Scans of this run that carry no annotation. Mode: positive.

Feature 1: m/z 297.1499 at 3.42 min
79.0530(56)
100.0408(49)
109.0306(62)
133.0639(59)
133.0960(54)
139.0881(55)
154.9425(61)
165.0674(48)
182.0593(60)
183.0629(57)
185.0947(55)
192.0831(54)
193.1244(90)
196.0933(52)
198.0607(52)
209.1535(49)
211.0813(100)
223.0947(54)
241.0927(58)
243.1838(49)
251.1122(54)
253.1576(61)

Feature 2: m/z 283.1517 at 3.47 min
107.9642(40)
151.0379(50)
164.0729(51)
167.0759(44)
183.0827(48)
189.1274(45)
201.1614(16)
201.1924(34)
202.0732(57)
205.1366(37)
221.0891(77)
223.1274(37)
247.1212(32)
267.1586(13)
268.0855(9)
281.1430(48)
283.1481(100)

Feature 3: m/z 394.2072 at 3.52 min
111.0449(65)
113.0587(38)
129.0539(35)
145.0923(42)
175.0941(43)
178.1163(39)
203.0955(53)
208.0336(41)
211.1504(59)
213.1130(100)
223.1539(56)
271.1797(42)
285.1130(42)
293.0999(44)
322.2029(48)
334.0931(41)
336.0399(36)
341.2418(40)
360.1674(69)
378.1935(38)
392.2271(42)
392.2546(52)

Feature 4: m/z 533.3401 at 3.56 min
87.0436(54)
92.9092(64)
123.0770(52)
140.0674(55)
151.0354(54)
155.1008(54)
160.0993(66)
167.0706(58)
179.0515(60)
186.1401(57)
219.1218(54)
268.1243(56)
295.6957(56)
323.0457(55)
329.1735(60)
414.2320(86)
416.6713(59)
436.2310(57)
455.1955(73)
497.2518(73)
517.3138(53)
524.8192(100)

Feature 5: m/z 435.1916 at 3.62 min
107.0494(66)
108.0530(25)
121.0387(76)
125.0966(27)
133.0651(57)
143.1046(27)
150.0281(21)
151.0330(22)
155.1033(22)
225.1064(21)
341.2420(22)
357.2489(22)
360.2611(23)
374.0840(21)
388.0692(24)
389.1547(22)
399.2476(26)
417.1854(58)
417.2235(23)
418.1857(21)
419.1096(24)
435.1920(100)

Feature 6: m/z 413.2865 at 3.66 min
95.0463(49)
111.0575(73)
139.0752(49)
140.1027(54)
147.1131(58)
223.8970(53)
236.0601(48)
237.0936(78)
269.0724(52)
291.1654(63)
317.1135(48)
336.2258(48)
363.1949(50)
377.2355(50)
377.2708(100)
379.2601(57)
381.2228(60)
396.2333(68)
402.0995(51)
411.2331(68)
411.2700(79)
411.6991(73)

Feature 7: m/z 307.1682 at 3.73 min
85.0668(34)
121.0390(32)
133.0662(39)
134.8932(38)
135.0849(29)
155.1034(28)
169.0499(34)
192.1823(30)
196.9293(32)
200.0577(38)
200.1196(31)
209.1190(39)
221.0655(26)
234.0822(33)
247.1712(39)
253.1481(27)
291.1552(34)
291.2001(100)
292.1685(45)
294.1289(35)
305.2058(43)
307.1681(32)

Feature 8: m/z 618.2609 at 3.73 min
102.0672(34)
107.0491(30)
110.0710(31)
115.0460(45)
129.1060(40)
147.0843(26)
167.0682(26)
173.0564(27)
177.0515(25)
205.0853(27)
283.0728(29)
307.1886(25)
331.1134(25)
361.1938(27)
366.1638(26)
415.1877(25)
435.1193(30)
498.2634(34)
615.2520(48)
615.5988(25)
616.3455(41)
618.2578(100)

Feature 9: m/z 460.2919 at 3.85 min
102.0671(70)
125.0978(95)
158.0685(70)
164.1390(62)
175.1100(70)
183.0988(89)
183.1499(86)
217.0757(70)
228.1529(64)
236.0999(78)
242.1433(74)
251.1688(76)
279.0701(77)
317.1950(65)
364.2452(65)
375.1729(68)
387.1846(70)
388.1592(76)
413.1365(68)
425.2815(74)
427.2793(100)
443.1549(65)

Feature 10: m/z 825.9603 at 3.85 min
146.0662(21)
193.0845(28)
196.0654(23)
197.0855(26)
211.0841(23)
256.9195(21)
265.0899(24)
309.1078(22)
408.2498(21)
415.0782(26)
416.1360(21)
424.2654(24)
427.2228(22)
451.0572(21)
457.2592(26)
474.9231(22)
494.2909(21)
525.2749(21)
678.8574(26)
730.3822(22)
812.3470(23)
825.9630(100)

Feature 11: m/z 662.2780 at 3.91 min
83.0473(30)
145.0564(34)
168.0768(51)
177.0488(33)
181.0477(57)
191.1034(36)
209.0823(100)
210.0842(30)
251.0711(33)
265.1509(38)
297.1366(35)
313.1329(30)
321.1192(38)
416.2493(32)
417.1556(42)
426.9227(31)
434.6630(32)
491.1885(31)
493.2261(30)
532.1447(31)
560.1465(36)
660.2573(31)

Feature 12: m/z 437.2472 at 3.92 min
103.0354(53)
135.0825(53)
167.0706(49)
173.0647(55)
208.1139(51)
213.0409(50)
215.1235(51)
218.0520(45)
219.1365(54)
253.1132(46)
291.0616(54)
295.0670(52)
331.1312(63)
331.1963(46)
349.2273(46)
385.2038(47)
392.2587(46)
392.9480(49)
405.7512(48)
421.2365(52)
435.2460(78)
437.2511(100)

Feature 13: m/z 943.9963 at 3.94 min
237.0968(49)
240.0599(53)
268.1180(38)
289.1049(47)
292.0699(44)
295.1800(59)
297.1197(40)
297.1848(44)
313.1050(40)
327.0385(40)
331.1278(72)
337.2001(39)
338.6801(39)
351.1211(45)
359.1151(47)
397.1760(51)
472.3059(40)
504.2004(50)
637.2372(39)
874.6498(40)
941.0339(50)
943.9864(100)

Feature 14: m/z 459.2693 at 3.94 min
85.0741(45)
125.1035(47)
136.1197(47)
137.0978(91)
138.0959(45)
140.0816(49)
154.1245(96)
179.0702(43)
183.1230(47)
191.8959(43)
213.1107(45)
245.1315(79)
262.1589(48)
281.1496(43)
371.1230(45)
393.2184(51)
416.2648(77)
416.3511(45)
425.2570(93)
427.1340(65)
441.2556(46)
459.2661(100)

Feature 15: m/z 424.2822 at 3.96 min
106.0763(30)
125.0589(32)
125.0989(35)
149.0752(32)
171.0798(32)
175.1443(35)
191.1063(34)
199.0985(34)
211.0986(31)
213.1137(31)
218.1079(35)
233.1252(41)
245.1389(50)
246.1409(34)
339.1046(30)
378.2778(33)
387.2080(70)
388.2925(33)
409.1582(44)
409.2788(31)
422.7723(35)
424.2771(100)

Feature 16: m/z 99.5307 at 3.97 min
85.1951(12)
88.0200(48)
97.0296(100)
97.5315(52)
99.5305(33)

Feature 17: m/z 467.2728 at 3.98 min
122.0339(41)
139.0487(41)
149.0945(39)
151.1160(42)
156.0827(47)
208.0681(37)
245.1384(42)
256.0726(40)
277.1737(36)
324.9816(36)
371.2326(39)
399.2108(36)
406.2519(39)
409.2218(38)
424.2899(42)
432.2543(37)
448.2328(47)
448.3296(37)
449.1212(42)
465.2490(42)
465.2915(53)
467.2715(100)

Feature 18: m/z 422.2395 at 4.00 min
95.0890(36)
97.0981(41)
109.1053(40)
112.0885(47)
113.0566(40)
127.0765(47)
131.0854(36)
140.0698(44)
143.0656(42)
150.8107(36)
167.0321(38)
199.0938(36)
209.0815(43)
227.1280(100)
245.1469(38)
284.0334(38)
319.1096(35)
378.2829(37)
386.2307(41)
387.1957(57)
390.1748(35)
405.2068(48)

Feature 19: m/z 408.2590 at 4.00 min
111.0827(70)
125.0972(65)
129.0924(51)
139.0529(65)
171.1162(64)
179.1100(63)
211.1765(60)
217.1518(62)
217.1723(57)
245.1407(100)
246.1408(59)
254.1991(46)
291.1701(57)
312.2085(46)
317.1772(59)
323.1172(54)
355.2040(48)
373.2219(84)
374.2249(53)
374.2389(78)
388.1121(57)
391.2020(51)

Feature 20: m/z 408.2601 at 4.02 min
124.0847(37)
125.0988(26)
143.1069(29)
147.0456(29)
160.1345(27)
177.0922(35)
189.1108(29)
190.1154(34)
199.1319(30)
231.1212(56)
245.1344(27)
246.1442(35)
253.1396(32)
255.7672(27)
280.1648(38)
306.0640(39)
335.1659(28)
355.2264(31)
373.2223(100)
375.2112(27)
375.2535(29)
383.0648(30)

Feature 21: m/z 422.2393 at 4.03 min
85.0649(67)
135.0825(77)
135.1171(59)
167.1451(62)
192.0775(68)
207.0885(59)
222.0773(61)
227.1270(56)
229.1515(86)
246.2218(57)
255.1635(56)
269.1727(58)
278.0779(62)
306.2031(59)
336.1238(54)
339.0457(66)
382.0306(59)
385.2236(92)
387.2001(100)
389.2330(57)
405.3028(62)
406.2318(54)

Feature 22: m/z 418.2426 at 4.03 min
100.0487(51)
131.0535(47)
151.0793(43)
167.0716(100)
170.0956(50)
175.1125(58)
179.1073(50)
181.0520(47)
195.1006(44)
199.1279(42)
200.9977(49)
261.1137(43)
265.1283(69)
295.2173(46)
299.1892(48)
305.1674(53)
313.1751(42)
323.1529(47)
330.1082(42)
330.1696(44)
331.0983(41)
397.3342(60)

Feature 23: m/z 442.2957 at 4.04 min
83.0527(72)
93.0721(58)
127.1124(70)
139.0913(54)
141.0762(66)
147.1011(100)
147.1180(45)
163.0050(44)
167.1477(48)
181.1219(49)
195.1062(51)
206.1313(55)
209.1562(48)
245.1562(46)
271.0880(53)
330.1624(47)
348.1879(65)
363.2441(51)
398.9049(51)
406.2999(47)
417.1908(48)
422.2735(61)

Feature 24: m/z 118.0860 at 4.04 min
85.9970(11)
118.0861(100)

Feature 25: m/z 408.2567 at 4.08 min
99.0471(39)
99.0827(42)
139.0741(39)
156.0456(43)
163.0711(45)
184.1116(41)
208.0768(55)
219.1396(48)
222.1604(52)
223.1437(39)
231.1353(49)
245.1423(100)
245.1875(64)
309.1742(49)
334.1552(45)
357.2077(49)
371.2175(43)
373.2198(73)
375.1614(57)
393.2596(40)
396.2890(48)
405.2230(40)

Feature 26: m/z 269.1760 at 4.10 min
97.0649(45)
133.0639(29)
139.1104(46)
155.0737(21)
165.0700(34)
177.0912(38)
177.1282(50)
183.0746(18)
186.9248(40)
195.1368(50)
207.1716(49)
210.9080(59)
231.1383(63)
233.1889(29)
251.1405(29)
251.9256(30)
252.1307(42)
253.1861(50)
260.2216(5)
267.2268(34)
269.1742(100)

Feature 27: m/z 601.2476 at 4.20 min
109.0658(15)
117.0924(14)
127.1146(13)
133.1096(18)
143.1236(14)
173.0876(17)
211.0927(14)
217.1078(13)
227.1779(14)
278.1953(17)
281.1427(13)
283.2231(15)
299.9324(14)
309.0761(13)
323.2365(13)
365.9657(15)
419.1339(17)
495.1838(15)
509.9791(14)
537.6710(15)
599.3306(19)
601.2497(100)

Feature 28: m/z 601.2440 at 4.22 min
121.1001(52)
142.0956(53)
146.0926(47)
168.1025(50)
199.1223(47)
226.0915(48)
241.0925(54)
243.1495(100)
250.2244(47)
271.0323(52)
273.1506(54)
278.1862(99)
279.2028(51)
291.1938(48)
297.1022(54)
330.1840(49)
371.2363(52)
511.3401(46)
546.2555(48)
579.5449(57)
581.3936(53)
601.2473(84)

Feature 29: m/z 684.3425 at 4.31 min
139.0811(32)
147.0457(36)
161.0541(30)
178.0680(38)
203.1455(35)
217.1096(33)
233.1373(32)
237.1090(31)
284.0949(30)
292.1718(34)
352.1983(29)
353.2295(50)
389.1819(33)
433.2068(100)
434.2074(31)
530.0331(33)
605.2796(31)
649.3128(40)
668.2399(34)
681.3770(50)
681.4392(32)
684.3419(38)

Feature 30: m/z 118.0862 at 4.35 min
99.9554(32)
118.0858(100)

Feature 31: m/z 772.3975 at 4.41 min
173.1347(45)
183.0583(36)
233.0612(65)
263.0704(34)
295.0943(34)
336.2368(44)
342.1164(38)
389.1898(46)
417.1611(58)
433.2079(100)
451.3018(48)
453.2635(34)
470.2772(41)
471.2801(55)
475.3388(34)
557.1441(43)
591.9576(51)
631.1929(42)
649.2989(43)
735.0525(57)
768.3956(34)
772.3925(43)

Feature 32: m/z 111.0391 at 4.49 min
87.0038(89)
88.0215(71)
97.0100(53)
99.0123(100)
99.0828(16)
105.0143(48)

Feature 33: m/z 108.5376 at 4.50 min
89.5053(43)
98.5137(100)
98.5354(14)
101.5416(4)

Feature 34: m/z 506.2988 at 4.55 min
133.0845(60)
159.0999(56)
164.0957(52)
166.1265(42)
227.1258(100)
228.1229(52)
244.2856(44)
249.1001(46)
275.1323(44)
280.2337(45)
293.2125(53)
337.2438(50)
340.2329(46)
349.0418(42)
385.2392(50)
453.2570(47)
469.3511(42)
485.3160(53)
489.2126(43)
503.2936(50)
504.2579(46)
504.2940(45)

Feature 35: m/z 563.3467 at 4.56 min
123.0396(77)
184.1115(65)
214.1683(96)
261.0784(100)
263.1607(68)
295.1969(66)
305.1570(64)
311.1066(64)
319.1807(75)
337.2400(66)
339.6647(68)
352.0714(75)
357.2226(62)
421.1795(64)
433.1103(77)
447.1434(65)
461.2765(64)
487.2973(74)
513.2886(64)
523.3948(64)
541.1662(62)
561.3251(64)

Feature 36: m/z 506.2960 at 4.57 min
111.0450(42)
121.1046(52)
140.0674(43)
163.1066(50)
189.1054(56)
191.1081(52)
197.0966(53)
221.1452(52)
227.1287(100)
228.1274(79)
266.1230(55)
283.1637(41)
301.1697(51)
305.9910(49)
308.6884(48)
341.2419(48)
393.6892(48)
395.2132(41)
417.2559(42)
453.2509(51)
471.2506(69)
472.7507(44)

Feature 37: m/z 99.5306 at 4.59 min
88.0201(78)
90.5238(100)
91.4738(21)
91.6355(50)
92.2970(45)
99.5285(72)

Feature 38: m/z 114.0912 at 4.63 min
77.7890(11)
114.0918(100)

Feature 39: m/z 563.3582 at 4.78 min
127.0767(38)
157.0878(37)
176.1586(36)
177.0542(37)
181.0549(42)
209.0817(41)
243.0568(41)
271.1636(39)
285.1570(45)
326.3235(37)
340.1341(40)
365.2339(47)
369.1369(42)
377.1316(45)
393.0468(43)
406.2482(43)
443.2848(38)
478.1954(58)
482.6528(44)
527.3020(38)
561.3378(63)
563.3589(100)

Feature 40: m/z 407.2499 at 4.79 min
95.0600(17)
139.0528(43)
148.0358(19)
149.0922(15)
151.0771(18)
173.1218(17)
295.1937(18)
335.1772(16)
352.0604(18)
355.0769(17)
355.2493(14)
367.9691(15)
370.2874(15)
373.3271(15)
387.1731(16)
388.2926(27)
389.2451(15)
391.2636(18)
405.2191(25)
405.2615(65)
405.3472(19)
407.2519(100)

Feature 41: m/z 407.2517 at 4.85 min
95.0872(34)
136.0757(35)
139.0484(25)
163.1194(38)
185.0922(27)
189.1089(36)
227.1333(28)
231.1052(33)
233.1313(27)
267.1230(35)
277.2071(23)
279.1667(24)
280.2339(34)
295.0162(25)
303.1985(32)
311.2331(36)
325.2042(24)
366.9252(28)
402.1239(25)
405.2332(25)
405.2698(25)
407.2547(100)

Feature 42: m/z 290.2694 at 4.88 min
90.9783(32)
111.1163(33)
121.1068(42)
137.1351(34)
151.1112(43)
156.8711(42)
184.1305(33)
193.0763(38)
205.1537(38)
220.9384(32)
224.2334(32)
231.1685(42)
234.1005(34)
235.2089(40)
242.2528(39)
247.2275(29)
273.1889(100)
273.2561(35)
274.1934(30)
276.1093(35)
283.1564(31)
290.2724(78)

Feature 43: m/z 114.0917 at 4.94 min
96.0803(7)
100.0070(19)
103.0516(23)
114.0931(100)

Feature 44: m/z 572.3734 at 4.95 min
81.0701(57)
119.0851(48)
142.9430(47)
155.1083(59)
173.1322(48)
177.0885(52)
189.0754(49)
192.1245(49)
227.1292(100)
227.1687(67)
235.1357(46)
267.1391(48)
281.1029(51)
289.1829(46)
301.2112(55)
357.2017(48)
380.2999(46)
466.2940(52)
499.3110(76)
517.2824(48)
529.1044(49)
537.3293(51)

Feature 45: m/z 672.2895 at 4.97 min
85.0245(15)
125.0944(14)
126.9444(13)
187.1014(13)
201.2036(15)
222.0685(19)
249.1502(15)
318.3005(13)
335.2315(15)
356.3026(15)
357.2375(16)
368.9686(14)
381.0909(12)
393.9417(14)
424.3103(15)
431.2216(14)
487.2621(12)
579.0332(13)
588.3503(13)
615.0609(12)
651.2827(14)
672.2925(100)

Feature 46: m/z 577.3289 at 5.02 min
151.1186(40)
189.1028(36)
191.0679(33)
193.1536(33)
207.0944(34)
213.1078(34)
227.1259(100)
228.1259(36)
229.1118(35)
231.2078(32)
233.1161(34)
241.0959(34)
246.1534(32)
279.1566(32)
332.8882(32)
335.2354(32)
337.2001(33)
351.1769(43)
403.1968(30)
520.3344(32)
543.3422(32)
549.3502(32)

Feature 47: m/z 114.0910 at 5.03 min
105.9433(2)
114.0913(100)

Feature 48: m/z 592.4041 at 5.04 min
99.0827(46)
125.0988(40)
149.0145(48)
171.1083(43)
207.1000(49)
227.1256(100)
229.1508(39)
231.1201(50)
245.1422(49)
269.1768(43)
291.0379(40)
316.2822(44)
321.1620(42)
399.2411(48)
416.8256(39)
439.2646(42)
440.2724(40)
530.2480(40)
539.3493(83)
545.7216(46)
571.3147(43)
575.3320(43)

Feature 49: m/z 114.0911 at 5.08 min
111.9960(14)
114.0920(100)

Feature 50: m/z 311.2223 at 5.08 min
82.9423(62)
91.0504(78)
117.0676(64)
125.1005(75)
151.1113(75)
158.0636(83)
175.0417(67)
201.1276(71)
209.1162(100)
237.1948(67)
241.2009(68)
247.1712(61)
249.1504(64)
251.1973(66)
275.1687(62)
275.1984(75)
275.9276(79)
278.1743(58)
293.1411(66)
302.1470(72)
309.2093(76)
311.2243(72)

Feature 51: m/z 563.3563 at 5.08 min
117.0719(61)
125.1011(61)
139.0366(62)
154.0949(51)
209.1277(53)
213.1108(46)
222.1368(46)
273.1115(67)
277.1872(50)
283.2067(59)
363.9154(66)
393.2558(59)
416.1037(50)
447.2698(53)
509.2813(51)
530.3156(53)
543.2218(49)
544.3112(48)
545.3412(75)
561.1873(55)
561.3021(51)
561.3434(100)

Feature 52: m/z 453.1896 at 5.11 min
80.9466(33)
83.0473(31)
139.0483(37)
139.0975(26)
140.0699(39)
143.1070(27)
171.1162(27)
199.1505(40)
215.0275(26)
225.1542(38)
230.0847(32)
252.8983(28)
281.1629(36)
311.2330(29)
313.1156(38)
347.0873(33)
354.2008(29)
355.2192(36)
395.0474(30)
437.2907(27)
451.2707(42)
453.1953(100)

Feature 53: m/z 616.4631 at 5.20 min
112.1075(24)
117.0872(21)
121.0652(23)
173.0830(34)
189.0944(21)
217.1114(28)
233.1736(26)
253.1638(22)
257.2031(23)
273.0818(21)
285.1031(21)
291.2109(22)
311.2188(22)
358.1587(25)
411.8606(23)
433.2101(33)
444.7045(25)
466.2381(26)
522.1313(30)
552.2458(21)
606.8063(30)
616.4647(100)

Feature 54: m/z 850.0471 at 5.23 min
101.0575(42)
155.0811(42)
183.1204(41)
313.2107(36)
331.1171(42)
344.1937(34)
348.2180(46)
385.7272(49)
411.1834(43)
433.0651(37)
454.4116(36)
459.2383(36)
488.2460(40)
527.1996(47)
563.9589(36)
591.2669(35)
693.4062(37)
713.8177(35)
805.2354(56)
807.9958(100)
821.4724(43)
850.0541(47)

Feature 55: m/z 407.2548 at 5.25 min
139.0484(21)
161.0997(19)
177.1575(22)
178.0503(29)
188.0682(25)
194.0998(23)
217.1989(20)
287.1614(20)
304.9144(24)
329.0693(19)
343.2135(19)
353.1281(32)
366.0841(27)
371.2369(19)
372.1682(21)
389.2368(49)
390.2420(23)
390.2813(20)
391.2205(23)
391.2598(21)
405.2233(27)
407.2508(100)

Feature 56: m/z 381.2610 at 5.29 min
100.0408(43)
115.1142(89)
125.0922(60)
140.0652(54)
150.1256(48)
155.1058(29)
175.1469(46)
177.1097(40)
184.0793(67)
195.1452(44)
247.1431(80)
251.2035(85)
265.1770(78)
267.0969(57)
267.1488(59)
280.1938(50)
332.8846(54)
345.1420(66)
347.1207(35)
348.2253(63)
379.2346(54)
381.2651(100)

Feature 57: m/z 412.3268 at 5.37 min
89.0563(22)
95.0871(25)
109.1012(21)
119.0852(71)
129.0585(26)
133.0898(24)
149.1358(23)
183.1176(29)
196.1377(26)
242.1525(22)
255.1731(21)
263.2349(25)
283.1717(22)
296.2258(35)
301.2249(28)
329.2493(22)
336.2223(22)
374.0954(21)
395.2330(28)
395.3027(100)
396.3110(24)
402.6818(21)

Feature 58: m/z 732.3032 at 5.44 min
140.0652(23)
145.0374(31)
177.0540(100)
178.0555(24)
194.1357(25)
199.0412(24)
217.1138(23)
219.0985(28)
229.1479(32)
249.0719(28)
318.3022(31)
321.1978(25)
324.8277(23)
327.1607(30)
328.1575(27)
346.1954(25)
423.2794(32)
423.3121(25)
465.2559(30)
521.2210(25)
557.1165(25)
673.4197(24)

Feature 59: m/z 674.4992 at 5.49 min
99.0550(57)
117.0912(100)
143.1023(46)
154.1146(54)
155.0674(55)
173.0832(83)
217.1075(48)
218.1196(50)
335.1807(56)
349.2683(46)
357.0423(56)
372.1756(53)
390.1946(46)
404.2391(50)
433.2511(48)
442.2180(48)
450.7153(52)
550.7720(49)
596.5860(59)
635.8214(62)
657.4665(55)
674.5026(81)

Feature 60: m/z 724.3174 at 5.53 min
84.0449(21)
111.0437(20)
155.0718(33)
163.1499(20)
173.0781(49)
174.0830(19)
181.0950(19)
203.1378(19)
215.0333(19)
217.1055(20)
273.0590(21)
277.0879(24)
326.1978(19)
433.1997(41)
450.1670(19)
609.4196(20)
649.3040(27)
660.8083(23)
661.8116(22)
713.8548(20)
722.3246(41)
724.3107(100)

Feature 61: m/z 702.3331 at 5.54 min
109.0680(47)
113.0610(54)
163.1118(59)
183.1742(49)
202.8793(56)
249.1786(49)
261.1331(48)
271.1669(57)
283.1632(45)
294.2074(54)
308.3052(55)
381.8289(45)
387.2671(53)
467.3112(51)
529.9188(46)
584.0768(50)
619.1700(62)
638.2752(51)
647.4332(48)
649.3062(100)
653.3750(50)
683.3712(62)

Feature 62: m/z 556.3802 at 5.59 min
99.0431(45)
101.0574(44)
143.1046(76)
151.0721(46)
225.1511(43)
227.1211(100)
243.1620(53)
245.1407(40)
251.1688(44)
253.1290(43)
253.3188(40)
337.1067(41)
347.1835(51)
433.2592(46)
463.2211(40)
483.2903(38)
505.3524(42)
506.1258(51)
523.3857(42)
524.3730(36)
530.3350(40)
554.3653(37)

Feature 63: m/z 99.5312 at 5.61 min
79.0000(5)
88.0195(100)

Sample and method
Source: Homo sapiens
Instrument: maXis
Study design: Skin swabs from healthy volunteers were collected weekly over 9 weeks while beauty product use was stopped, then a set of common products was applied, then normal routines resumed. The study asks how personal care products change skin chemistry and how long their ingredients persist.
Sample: method: C18 positive ESI, maXis Q-TOF; clinical group: healthy; time: week 9; treatment: personal products resumed; material: skin swab, Arm
Data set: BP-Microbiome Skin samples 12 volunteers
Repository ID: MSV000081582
